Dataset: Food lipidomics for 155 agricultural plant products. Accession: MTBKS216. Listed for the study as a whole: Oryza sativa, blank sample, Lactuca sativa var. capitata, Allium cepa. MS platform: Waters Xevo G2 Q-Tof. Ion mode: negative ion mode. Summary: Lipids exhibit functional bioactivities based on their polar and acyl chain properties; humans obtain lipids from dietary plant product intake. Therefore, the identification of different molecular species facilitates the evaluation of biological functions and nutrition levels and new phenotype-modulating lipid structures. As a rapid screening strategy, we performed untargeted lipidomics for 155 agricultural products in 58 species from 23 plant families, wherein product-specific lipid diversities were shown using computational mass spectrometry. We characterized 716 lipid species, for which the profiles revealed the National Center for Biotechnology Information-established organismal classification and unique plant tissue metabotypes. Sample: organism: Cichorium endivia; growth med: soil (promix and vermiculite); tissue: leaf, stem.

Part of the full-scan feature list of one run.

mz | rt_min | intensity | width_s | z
793.613 | 7.04 | 9.6e2 | 2 | -
180.841 | 7.05 | 9.0e2 | 4 | -
573.527 | 7.07 | 6.5e3 | 5 | 1
1446.971 | 7.07 | 7.7e2 | 3 | -
794.630 | 7.10 | 8.9e2 | 3 | 1
695.469 | 7.15 | 1.4e3 | 24 | -
561.528 | 7.15 | 7.9e2 | 14 | -
671.475 | 7.19 | 1.2e3 | 3 | -
100.934 | 7.20 | 8.2e2 | 2 | -
671.465 | 7.21 | 1.3e3 | 11 | -
1447.965 | 7.21 | 9.3e2 | 10 | -
109.036 | 7.21 | 7.5e2 | 1 | -
693.454 | 7.27 | 1.0e3 | 8 | -
671.473 | 7.34 | 1.1e3 | 2 | -
507.517 | 7.35 | 1.3e3 | 4 | 1
794.725 | 7.36 | 8.0e2 | 4 | 1
693.450 | 7.36 | 1.0e3 | 5 | 1
633.623 | 7.38 | 9.7e2 | 5 | -
695.468 | 7.39 | 1.4e3 | 16 | -
981.778 | 7.48 | 1.6e3 | 4 | 1
693.458 | 7.48 | 9.8e2 | 6 | -
955.763 | 7.48 | 3.0e3 | 9 | 1
627.567 | 7.48 | 1.2e3 | 3 | -
180.840 | 7.49 | 1.0e3 | 7 | -
627.576 | 7.50 | 1.3e3 | 2 | 1
945.740 | 7.51 | 1.1e3 | 5 | -
178.842 | 7.51 | 1.7e3 | 21 | -
176.844 | 7.53 | 1.1e3 | 8 | -
672.475 | 7.57 | 9.7e2 | 5 | -
982.790 | 7.58 | 8.1e2 | 4 | -
955.769 | 7.59 | 2.2e3 | 3 | -
695.468 | 7.62 | 1.7e3 | 55 | -
693.453 | 7.62 | 1.2e3 | 3 | -
671.468 | 7.64 | 1.7e3 | 31 | -
696.468 | 7.64 | 8.9e2 | 2 | -
180.841 | 7.65 | 7.7e2 | 2 | -
158.977 | 7.75 | 8.0e2 | 2 | -
100.933 | 7.77 | 7.9e2 | 3 | 1
693.450 | 7.77 | 1.1e3 | 2 | -
561.564 | 7.78 | 2.1e3 | 4 | 1
661.655 | 7.81 | 1.2e3 | 4 | 1
748.619 | 7.83 | 7.7e3 | 7 | -
749.622 | 7.86 | 4.1e3 | 7 | 1
178.843 | 7.87 | 1.3e3 | 7 | -
693.455 | 7.88 | 8.2e2 | 8 | -
983.805 | 7.91 | 1.1e3 | 2 | -
655.606 | 7.93 | 1.3e3 | 6 | -
176.844 | 7.94 | 1.1e3 | 3 | -
984.795 | 7.94 | 1.0e3 | 5 | -
693.456 | 7.95 | 8.2e2 | 2 | -
984.807 | 7.96 | 8.8e2 | 3 | -
671.470 | 7.97 | 1.6e3 | 14 | -
176.845 | 8.01 | 1.2e3 | 3 | -
983.802 | 8.01 | 9.5e2 | 4 | -
693.462 | 8.02 | 8.5e2 | 2 | -
178.842 | 8.04 | 1.7e3 | 35 | -
983.786 | 8.06 | 7.5e2 | 3 | -
158.975 | 8.09 | 8.7e2 | 5 | -
109.041 | 8.13 | 8.4e2 | 14 | -
671.469 | 8.18 | 1.2e3 | 13 | -
590.595 | 8.27 | 1.9e3 | 2 | 1
672.471 | 8.27 | 7.6e2 | 7 | 1
589.596 | 8.28 | 3.2e3 | 6 | -
683.638 | 8.32 | 9.2e2 | 5 | -
693.446 | 8.32 | 9.2e2 | 3 | -
176.843 | 8.33 | 1.1e3 | 4 | -
180.840 | 8.34 | 9.6e2 | 31 | -
176.846 | 8.35 | 8.1e2 | 2 | -
671.463 | 8.35 | 1.4e3 | 12 | -
100.934 | 8.37 | 8.2e2 | 5 | -
176.844 | 8.39 | 1.4e3 | 9 | -
693.455 | 8.43 | 8.6e2 | 16 | -
671.465 | 8.44 | 1.9e3 | 20 | -
109.040 | 8.44 | 1.0e3 | 3 | -
178.842 | 8.59 | 1.5e3 | 9 | -
693.450 | 8.62 | 1.0e3 | 8 | -
696.468 | 8.64 | 7.7e2 | 10 | -
109.040 | 8.66 | 9.8e2 | 7 | -
618.628 | 8.70 | 7.9e2 | 5 | -
180.839 | 8.73 | 8.9e2 | 3 | -
617.626 | 8.75 | 2.1e3 | 7 | -
695.465 | 8.75 | 1.7e3 | 29 | -
671.460 | 8.77 | 1.5e3 | 5 | 1
618.627 | 8.77 | 1.1e3 | 5 | 1
696.469 | 8.85 | 7.9e2 | 6 | -
672.474 | 8.85 | 7.8e2 | 7 | -
693.454 | 8.89 | 9.2e2 | 3 | 1
695.467 | 8.90 | 1.6e3 | 21 | -
671.467 | 8.92 | 2.1e3 | 13 | -
693.447 | 8.93 | 8.2e2 | 3 | -
144.882 | 8.97 | 8.1e2 | 1 | -
178.843 | 8.98 | 1.8e3 | 29 | -
176.844 | 9.04 | 1.3e3 | 13 | -
100.934 | 9.04 | 8.7e2 | 3 | -
693.446 | 9.07 | 9.9e2 | 4 | -
696.468 | 9.09 | 7.5e2 | 13 | -
693.454 | 9.11 | 9.0e2 | 12 | -
693.456 | 9.18 | 1.3e3 | 3 | -
829.701 | 9.20 | 1.5e3 | 5 | -
646.658 | 9.22 | 8.5e2 | 8 | -
